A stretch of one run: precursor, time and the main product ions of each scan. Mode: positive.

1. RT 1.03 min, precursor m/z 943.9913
strong (>30%): 943.9893
medium (5-30%): 489.9897 579.0955 584.3887 606.0889 693.3698 694.6931 753.6343 832.3510 902.3894 903.0216 903.7797 921.9953 922.0464

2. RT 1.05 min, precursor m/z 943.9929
strong (>30%): 943.9948
medium (5-30%): 343.0692 399.1564 472.9616 507.4922 510.5535 596.7206 617.4208 621.4887 623.8953 628.6187 634.9302 815.0184 922.0096

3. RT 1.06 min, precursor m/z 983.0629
strong (>30%): 922.0139 923.0162
medium (5-30%): 390.4510 437.5229 600.9336 626.6456 655.9629 663.0411 664.8081 681.8861 783.4598 804.6394 921.4368 923.0965

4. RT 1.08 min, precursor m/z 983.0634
strong (>30%): 922.0057
medium (5-30%): 284.1077 378.9521 530.3942 566.0247 592.8546 627.6346 649.9379 670.9734 713.8614 825.7084 921.9045 923.0136 924.0665

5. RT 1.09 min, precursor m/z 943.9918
strong (>30%): 943.9996
medium (5-30%): 385.1284 410.0764 453.1990 480.4906 494.8635 544.9907 622.0386 666.0910 676.0241 690.8179 690.8739 724.7734 776.8467

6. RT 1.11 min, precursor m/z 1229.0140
strong (>30%): 1229.0215
medium (5-30%): 197.0282 249.1717 283.1139 298.1241 747.7581 845.8184 853.8782 864.9048 871.5223 887.7209 897.0573 921.9914 1096.9739

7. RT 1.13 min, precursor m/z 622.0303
strong (>30%): 622.0323
medium (5-30%): 250.1603 410.9926 439.0502 490.0089 539.9986 546.9886 558.0256
weak (<5%): 287.0726 338.1081 380.0560 413.9879 485.1680 494.0041

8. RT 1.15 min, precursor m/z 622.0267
strong (>30%): 622.0300
medium (5-30%): 208.9678 244.9200 331.0293 339.2112 350.8449 365.9452 394.9847 429.9034 456.9893 476.9947 508.6817 540.0002 602.0237

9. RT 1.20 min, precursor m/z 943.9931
strong (>30%): 943.9911
medium (5-30%): 215.0605 219.1073 284.1155 446.0083 502.1199 659.5188 662.0401 717.1562 756.0080 783.7410 873.1649 903.0060 935.5420

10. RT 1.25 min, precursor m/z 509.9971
strong (>30%): 249.1568
medium (5-30%): 240.0154 241.1343 286.9615 313.2034 324.8748 327.1329 337.1952 386.9042 395.4825 424.4743 447.2687 449.1384 451.9863

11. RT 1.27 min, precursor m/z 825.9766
strong (>30%): 825.9718
medium (5-30%): 380.7117 420.8885 423.1216 442.9454 454.8455 530.0081 540.9347 570.0734 615.6097 626.9998 655.1013 693.8164 700.7593

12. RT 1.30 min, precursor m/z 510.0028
strong (>30%): 249.1573
medium (5-30%): 247.0967 250.1550 254.1553 265.1283 303.0486 310.1962 336.9767 340.0085 370.8945 382.0527 475.1010 480.4675 491.1784

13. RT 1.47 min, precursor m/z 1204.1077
strong (>30%): 283.1028 943.9920
medium (5-30%): 175.0369 593.1471 600.4050 685.0245 720.8461 742.6854 775.4019 812.9510 865.8274 944.9881 997.0682 1005.9933

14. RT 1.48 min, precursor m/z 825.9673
strong (>30%): 825.9682
medium (5-30%): 284.1104 320.2229 415.2086 422.0243 469.0406 482.9639 492.8356 500.9583 589.0162 602.9918 644.3617 693.9941 696.0309

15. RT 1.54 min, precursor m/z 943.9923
strong (>30%): 943.9852
medium (5-30%): 219.0965 283.0993 330.1767 335.1353 371.1457 445.8875 487.9918 517.0242 550.9935 721.8905 790.9028 807.6902 878.6365

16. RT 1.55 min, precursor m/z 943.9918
strong (>30%): 943.9834
medium (5-30%): 190.1183 251.1216 264.1107 283.1035 338.1427 420.0230 424.4721 490.5811 514.1171 550.9448 578.5943 652.9316 767.0626

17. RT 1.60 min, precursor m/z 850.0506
strong (>30%): 808.0021
medium (5-30%): 425.9179 499.5750 526.3231 581.6754 675.9943 808.9916 810.0065 830.6508
weak (<5%): 493.1512 533.1022 544.1063 597.2113 641.9753

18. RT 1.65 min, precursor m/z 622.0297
strong (>30%): 622.0294
medium (5-30%): 196.1352 225.0173 236.0660 405.1209 407.0677 475.9874 494.1618 505.3799 540.0028
weak (<5%): 187.0670 360.1013 428.0420 477.0979

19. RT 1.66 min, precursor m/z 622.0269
strong (>30%): 622.0337
medium (5-30%): 243.0461 271.0123 292.9217 312.0812 365.8637 366.9359 396.1059 431.0324 455.9907 462.2234 479.1385 540.0084 558.0257

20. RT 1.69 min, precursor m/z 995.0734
strong (>30%): 922.0117 923.0112
medium (5-30%): 251.1286 288.0482 401.1651 485.1469 582.7219 602.8300 688.8286 770.1252 786.7172 799.4254 923.7028 978.5106

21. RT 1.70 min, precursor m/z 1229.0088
strong (>30%): 1229.0236
medium (5-30%): 195.1344 265.1740 335.2556 715.4775 790.8562 820.9193 852.1333 883.8662 885.9756 896.5220 900.0715 940.7832 1109.0431

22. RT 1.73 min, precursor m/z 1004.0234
strong (>30%): 943.9980 944.9830
medium (5-30%): 308.1454 450.0588 559.8525 709.9870 767.0821 767.8932 807.5386 811.9650 844.1158 892.7289 908.1074 913.2214

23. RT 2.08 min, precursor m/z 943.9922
strong (>30%): 943.9865
medium (5-30%): 353.9672 418.9258 436.1727 472.9904 512.2136 532.8615 537.0939 597.0645 599.2263 612.8943 646.7955 703.1316 795.7150

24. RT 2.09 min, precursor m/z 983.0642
strong (>30%): 922.0164
medium (5-30%): 208.1698 224.9812 367.1691 457.9901 713.8975 724.9157 768.4884 790.0016 795.4457 802.6320 804.8408 856.0106 923.0097

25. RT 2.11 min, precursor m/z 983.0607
strong (>30%): 922.0108
medium (5-30%): 277.1431 313.0915 364.0254 410.1176 592.7351 639.0553 641.2031 642.6199 700.3850 712.8707 830.0765 923.0068 943.9708

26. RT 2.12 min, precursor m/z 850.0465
strong (>30%): 808.0019
medium (5-30%): 552.2291 655.9751 675.9861 713.1000 809.0042
weak (<5%): 342.9694 471.0393 541.0080 547.2316 566.9893 590.7736 616.8761 757.1794

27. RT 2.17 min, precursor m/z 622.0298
strong (>30%): 622.0255
medium (5-30%): 318.1631 348.9530 356.1118 362.4207 365.0018 374.0249 385.0112 385.8505 393.9863 494.9698 498.9999 540.0105 543.3434

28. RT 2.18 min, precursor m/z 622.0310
strong (>30%): 622.0240
medium (5-30%): 337.1023 393.0934 393.9692 394.1491 394.8611 440.0186 450.1104 456.0473 477.9899 538.0048 540.0219 564.0865 583.2585

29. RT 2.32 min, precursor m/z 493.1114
strong (>30%): 301.0727
medium (5-30%): 200.1063 216.0285 225.1327 233.9908 246.8404 294.0348 314.1127 336.1290 363.1367 376.0988 394.1154 412.1135 465.1649

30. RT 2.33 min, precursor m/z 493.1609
strong (>30%): 215.0260 301.0764 493.1577
medium (5-30%): 226.0263 230.1101 251.0378 279.0201 287.1336 302.0735 386.1433 394.0870 410.1181 412.1015 465.1664

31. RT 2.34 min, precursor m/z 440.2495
strong (>30%): 212.1040
medium (5-30%): 185.1098 195.0726 195.1173 209.0954 211.0950 213.0844 232.1237 262.0978 294.9252 326.1713 327.1791 367.0479 385.2642

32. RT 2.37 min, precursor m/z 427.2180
strong (>30%): 215.1402 264.1348
medium (5-30%): 185.0982 187.1083 213.0888 242.1507 244.1628 246.1153 258.0089 281.0839 320.1154 348.1289 386.2244 391.1405

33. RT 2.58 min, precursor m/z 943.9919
strong (>30%): 943.9945
medium (5-30%): 287.0905 386.9786 404.0855 424.4743 507.1307 529.2407 538.8777 593.2177 641.7801 661.0688 739.0465 751.5372 902.0488

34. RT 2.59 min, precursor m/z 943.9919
strong (>30%): 944.0016
medium (5-30%): 279.0971 375.1683 398.9768 427.0982 527.6649 594.0480 615.2208 661.0071 674.6515 700.6708 718.5874 813.7948 901.9919

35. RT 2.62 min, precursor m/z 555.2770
strong (>30%): 201.1241 212.1022 230.1144
medium (5-30%): 183.1629 209.1596 213.0869 229.1196 244.1264 267.8792 271.0014 310.1394 311.0856 327.1612 382.7540

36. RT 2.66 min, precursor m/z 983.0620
strong (>30%): 922.0078
medium (5-30%): 320.1506 341.1623 443.0841 512.6223 546.2021 609.1434 647.2777 652.6339 718.8568 748.5797 759.9482 808.9604 923.0217

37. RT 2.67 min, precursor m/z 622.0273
strong (>30%): 540.0086 622.0282
medium (5-30%): 249.9315 283.0830 293.1436 304.0840 317.1357 361.1013 387.1212 387.3999 443.0432 488.8783 495.1436 505.2066

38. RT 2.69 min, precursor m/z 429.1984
strong (>30%): 197.1292
medium (5-30%): 181.0836 187.0706 196.9102 205.0872 209.1213 217.1631 220.9523 225.1226 242.1345 242.9536 256.1079 288.0631 332.0222

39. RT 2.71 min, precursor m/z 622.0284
strong (>30%): 622.0270
medium (5-30%): 215.0806 229.1510 234.1301 279.1425 290.0807 300.1513 355.0908 382.3018 395.9325 406.2121 420.0147 477.9879 540.0186

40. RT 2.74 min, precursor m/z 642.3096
strong (>30%): 212.1037 327.1700
medium (5-30%): 213.1003 214.1087 225.0655 258.9228 288.0340 310.1305 328.1806 339.1292 404.4054 429.1080 441.2515 612.3233

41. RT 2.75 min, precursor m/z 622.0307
strong (>30%): 622.0257
medium (5-30%): 227.1045 267.1225 319.1088 321.1960 352.9726 380.1031 383.0287 393.1335 413.0640 413.2762 433.1349 494.2920 540.0021

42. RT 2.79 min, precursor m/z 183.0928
strong (>30%): 183.0909
medium (5-30%): 167.0703

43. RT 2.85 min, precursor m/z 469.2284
strong (>30%): 229.1560
medium (5-30%): 195.0736 207.0980 234.9270 245.1374 250.0494 260.1175 268.0965 284.1000 292.1285 301.0313 338.1448 368.2295 395.1948

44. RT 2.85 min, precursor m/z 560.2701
strong (>30%): 245.1134
medium (5-30%): 247.1100 256.1271 275.0782 281.1272 285.1677 316.1632 326.1667 346.6697 369.1212 404.7036 435.1508 469.7229 483.3724

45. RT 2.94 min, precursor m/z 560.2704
strong (>30%): 245.1131
medium (5-30%): 187.0190 217.1273 246.1174 250.1638 298.1570 314.1453 316.1720 347.0830 392.1873 404.1360 413.2135
weak (<5%): 198.0489 199.1088

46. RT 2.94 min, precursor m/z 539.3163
strong (>30%): 215.1395
medium (5-30%): 197.1235 211.0992 212.1017 252.9578 269.9903 309.1314 310.0811 313.2103 377.2013 413.9368 499.1543 512.5220 523.7668

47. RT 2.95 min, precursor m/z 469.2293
strong (>30%): 229.1560 230.1585
medium (5-30%): 184.0660 199.1049 213.0909 264.0694 273.0745 295.1879 341.2091 398.9496 399.2444 409.0766
weak (<5%): 195.0773 247.1299

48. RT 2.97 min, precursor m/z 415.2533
strong (>30%): 255.0655
medium (5-30%): 202.1095 216.1247 256.0706 352.1083 412.2544
weak (<5%): 183.1176 187.1422 207.1111 217.1230 225.2077 343.0680 376.1302 390.1487

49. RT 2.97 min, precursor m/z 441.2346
strong (>30%): 229.1541 438.2378 439.2397
medium (5-30%): 178.0168 183.0755 201.1249 230.1558 264.1324 272.0510 307.1144 310.1421 327.1760 337.0055 357.1782

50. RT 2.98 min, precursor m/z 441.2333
strong (>30%): 229.1563
medium (5-30%): 210.0883 230.1589 239.0867 266.1079 324.0988 371.1465 438.2388 439.2369
weak (<5%): 183.1588 252.1369 328.0154 357.1892 424.1742

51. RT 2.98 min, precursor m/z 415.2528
strong (>30%): 255.0659
medium (5-30%): 180.1201 187.0377 200.0789 202.1075 212.1289 216.1305 217.1263 229.9380 243.1127 256.0623 316.1876 339.1842 361.9566

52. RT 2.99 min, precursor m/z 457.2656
strong (>30%): 239.0880
medium (5-30%): 169.1648 181.0993 184.0724 199.1077 210.0984 213.1237 229.1556 230.0893 240.0909 277.0565 293.0063 350.9771 421.1225

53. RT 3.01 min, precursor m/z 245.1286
strong (>30%): 172.1125 217.1308 245.1250
medium (5-30%): 168.0843 170.0932 171.0975 173.1102 182.9963 201.1035 206.0823 218.1364 225.9411 228.1135 235.1322

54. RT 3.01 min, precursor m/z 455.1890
strong (>30%): 239.0887
medium (5-30%): 199.1127 227.1042 241.0947 250.1157 260.2007 301.0468 305.0163 311.9866 312.2085 324.2878 349.1476 417.1671 452.2496

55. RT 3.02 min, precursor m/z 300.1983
strong (>30%): 202.1083 216.1230
medium (5-30%): 193.1351 201.1162 204.0297 214.0881 217.1270 228.1288 239.0895 240.0912 252.0356 271.0951 281.1828 298.1727

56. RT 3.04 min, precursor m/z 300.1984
strong (>30%): 202.1079 216.1236
medium (5-30%): 173.1297 190.1172 203.1101 204.1054 210.0460 217.1327 239.0867 240.1565 257.1244 263.1233 281.0887 283.1001

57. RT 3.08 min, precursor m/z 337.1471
strong (>30%): 215.0941 240.1210 260.1239 263.1030 275.0958 283.0777 292.1517 306.1477 315.1327 316.1402 319.0949
medium (5-30%): 214.0780 251.1315 329.0981

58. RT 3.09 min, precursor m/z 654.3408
strong (>30%): 314.1714 556.2759 595.3230 629.2538
medium (5-30%): 212.1019 215.1392 217.1167 294.1914 315.1761 329.1884 409.2063 427.2480 557.2730 639.3072

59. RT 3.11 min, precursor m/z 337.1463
strong (>30%): 260.1345 306.1462 315.1397
medium (5-30%): 189.1260 225.1021 238.0608 269.1486 285.1507 287.1269 305.1317 323.1947 326.0829 328.1403 328.6547

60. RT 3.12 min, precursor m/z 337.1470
strong (>30%): 217.1109 220.1149 260.1372 287.1284 292.1302 306.1463 315.1323 316.1468 319.0960 320.1044
medium (5-30%): 197.1264 216.1027 242.1253 256.0632

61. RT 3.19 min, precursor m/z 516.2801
strong (>30%): 235.1216 516.2764
medium (5-30%): 228.1329 233.0902 236.9624 245.1318 246.1463 247.1340 267.1153 269.1311 271.1544 275.1369 282.1654 372.1902

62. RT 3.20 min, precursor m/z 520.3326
strong (>30%): 245.1260 275.1398
medium (5-30%): 202.1440 235.1209 236.1244 237.0937 238.1578 246.1368 317.0713 319.0979 379.0667 453.9419 498.4916 517.2842

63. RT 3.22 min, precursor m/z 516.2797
strong (>30%): 235.1153 516.2824
medium (5-30%): 200.1496 247.1303 248.1427 260.0923 264.1227 264.1707 275.1372 280.1512 296.1306 301.0882 413.2350 429.1755

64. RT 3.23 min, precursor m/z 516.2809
strong (>30%): 235.1211 516.2817
medium (5-30%): 203.1101 207.1244 219.1356 235.2944 239.0841 245.1033 247.1353 265.1428 275.1441 334.1053 483.2513 498.2726

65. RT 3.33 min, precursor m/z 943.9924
strong (>30%): 943.9918
medium (5-30%): 277.2217 303.1340 367.9877 542.2509 609.8573 714.0743 715.6517 749.3425 754.5432 759.2559 781.7072 811.8192 935.8956

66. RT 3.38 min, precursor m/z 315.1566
strong (>30%): 315.1573
medium (5-30%): 196.0866 233.1398 235.1352 238.0394 251.0383 258.0853 263.1247 272.1006 277.1022 283.0728 293.1535 299.1702 302.1940

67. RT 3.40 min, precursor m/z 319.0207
strong (>30%): 319.0221
medium (5-30%): 202.0308 207.9834 219.9861 277.0252 289.1095
weak (<5%): 198.0792 204.0555 217.0444 235.0121 245.0667 259.0570 264.0799 303.0972

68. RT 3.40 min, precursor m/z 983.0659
strong (>30%): 922.0082
medium (5-30%): 295.2250 366.8982 461.2420 578.0419 596.2325 621.7529 639.2110 680.0607 715.2452 783.8875 830.6012 868.3253 923.0287

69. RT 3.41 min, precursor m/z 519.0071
strong (>30%): 235.1225 517.2651
medium (5-30%): 212.1304 237.1174 278.1841 332.7962 336.0753 347.1907 357.0689 378.1054 383.1785 386.4732 420.1042 503.2211

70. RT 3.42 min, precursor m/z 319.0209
strong (>30%): 319.0192
medium (5-30%): 201.1234 203.1455 215.0924 217.0441 219.9879 220.1829 245.0931 264.0989 271.0980 273.0136 286.9935 301.0681 307.0470

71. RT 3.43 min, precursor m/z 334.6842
strong (>30%): 201.1267 309.1511
medium (5-30%): 179.1132 202.1268 212.1022 229.1650 233.0994 263.0801 264.1357 265.0932 284.1296 292.1265 315.1589 326.1653

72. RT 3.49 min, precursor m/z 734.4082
strong (>30%): 413.2390
medium (5-30%): 268.1654 278.1534 296.1585 298.1769 316.1852 391.2350 395.2287 414.2434 415.2454 419.2261 619.3463
weak (<5%): 488.2851 599.3199

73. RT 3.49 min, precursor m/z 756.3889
strong (>30%): 756.3931
medium (5-30%): 229.1590 657.3253 658.3315
weak (<5%): 226.1281 296.0932 355.1805 383.1378 456.9067 512.2596 556.2711 599.0930 631.3020 711.9483

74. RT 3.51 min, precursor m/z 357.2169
strong (>30%): 216.1220
medium (5-30%): 183.0021 183.0739 202.1101 207.9704 217.1282 237.1144 243.9958 262.1274 304.1177 324.2128 337.1685 337.6680 341.2291

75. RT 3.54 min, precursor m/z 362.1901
strong (>30%): 191.1345 195.1445 213.9683 216.1238 228.1235 230.9767 247.1854 250.1464 296.1964 334.1911 337.1696 337.6676 338.1684 344.9833

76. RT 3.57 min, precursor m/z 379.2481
strong (>30%): 217.0403 217.1384 221.1081 227.1768 247.0842 249.1760 261.1300 300.2071 319.1297 320.0654 336.1460 337.1653 359.1966 377.1433

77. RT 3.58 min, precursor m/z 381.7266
strong (>30%): 233.0739 262.1236 284.1357 359.1862
medium (5-30%): 227.1036 242.1282 249.1304 251.0908 287.1512 327.1935 339.2205 351.1999 375.2152 379.2321

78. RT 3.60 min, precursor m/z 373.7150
strong (>30%): 213.1250 215.0674 217.0898 231.0962 236.1166 245.9917 269.0708 286.1242 291.1092 298.0343 319.1922 336.0966 342.1765 348.1187

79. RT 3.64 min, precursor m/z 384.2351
strong (>30%): 183.1507 205.1316
medium (5-30%): 178.1193 184.1501 277.3472 345.0983
weak (<5%): 181.1154 181.9783 223.1467 238.1234 300.9715 326.1247 339.0483 382.1938

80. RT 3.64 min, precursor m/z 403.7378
strong (>30%): 219.1114 227.0801 251.0760 259.1777 262.1220 270.0343 301.0903 302.0302 332.9597 359.1845 381.1995 381.6925 383.6634 401.2375

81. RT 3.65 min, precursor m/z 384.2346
strong (>30%): 183.1493 205.1308
medium (5-30%): 178.1203 184.1528 203.1131
weak (<5%): 202.1779 223.1485 257.1194 349.2422 367.2336

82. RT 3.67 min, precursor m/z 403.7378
strong (>30%): 198.1475 205.9830 206.1125 233.0692 236.1255 239.0901 261.1309 284.1398 299.0443 333.9418 358.2287 360.7342 365.1458 381.2021

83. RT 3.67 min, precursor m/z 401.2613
strong (>30%): 189.0413 217.1247 220.1345 221.1159 237.1067 240.1075 245.1408 252.1721 295.1136 304.9763 311.1458 321.0359 399.1958 399.3132

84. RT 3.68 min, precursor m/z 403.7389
strong (>30%): 178.1228 207.1398 239.1240 249.1106 251.0969 257.0866 261.1377 271.0814 329.0734 342.1742 347.1612 348.0554 351.0789 367.1967

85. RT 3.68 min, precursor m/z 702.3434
strong (>30%): 263.1381 377.1827
medium (5-30%): 202.0324 226.1136 325.1646 395.1831 457.1965 461.2127 474.2252 490.9997 510.7953 581.0894 597.7308 651.0403

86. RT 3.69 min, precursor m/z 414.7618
strong (>30%): 233.0778 254.9367 288.1731 332.1655
medium (5-30%): 216.1208 222.9184 227.1136 250.1536 267.1806 285.0632 285.0979 310.9308 352.1807 357.3948

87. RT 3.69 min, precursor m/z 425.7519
strong (>30%): 174.0700 178.1182 218.1009 237.1219 247.9147 262.1331 277.0957 279.9491 287.1462 340.9965 365.1590 384.6517 403.2045 423.1575

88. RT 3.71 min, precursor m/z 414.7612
strong (>30%): 170.0630 180.1030 188.0970 215.0901 221.1333 233.0765 250.0873 304.1426 316.1501 320.0790 353.0771 397.0848 399.0750 413.2131

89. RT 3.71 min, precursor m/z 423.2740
strong (>30%): 177.1099 181.0905 187.0689 189.0668 199.0963 218.0982 240.1129 250.0727 259.1089 262.1222 365.1466 375.1908 393.2362 403.2070

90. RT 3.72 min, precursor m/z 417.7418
strong (>30%): 210.1082 229.1428 262.0912 266.9839 275.1556 312.1664 326.9686 336.0176 340.1885 349.2359 359.1511 360.6980 400.9594 415.7654

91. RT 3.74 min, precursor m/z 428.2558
strong (>30%): 327.1236 425.7196
medium (5-30%): 177.1116 210.1075 229.0043 235.1194 268.0444 278.1685 307.1529 324.9094 352.6602 373.1327 410.0312 426.2210

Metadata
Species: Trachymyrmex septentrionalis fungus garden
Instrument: maXis
Study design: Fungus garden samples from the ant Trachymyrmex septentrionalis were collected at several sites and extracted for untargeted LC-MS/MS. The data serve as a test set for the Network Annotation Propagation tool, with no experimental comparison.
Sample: extract: dichloromethane/methanol; material: fungus garden; method: C18 reversed phase, ESI, maXis Q-TOF
Title: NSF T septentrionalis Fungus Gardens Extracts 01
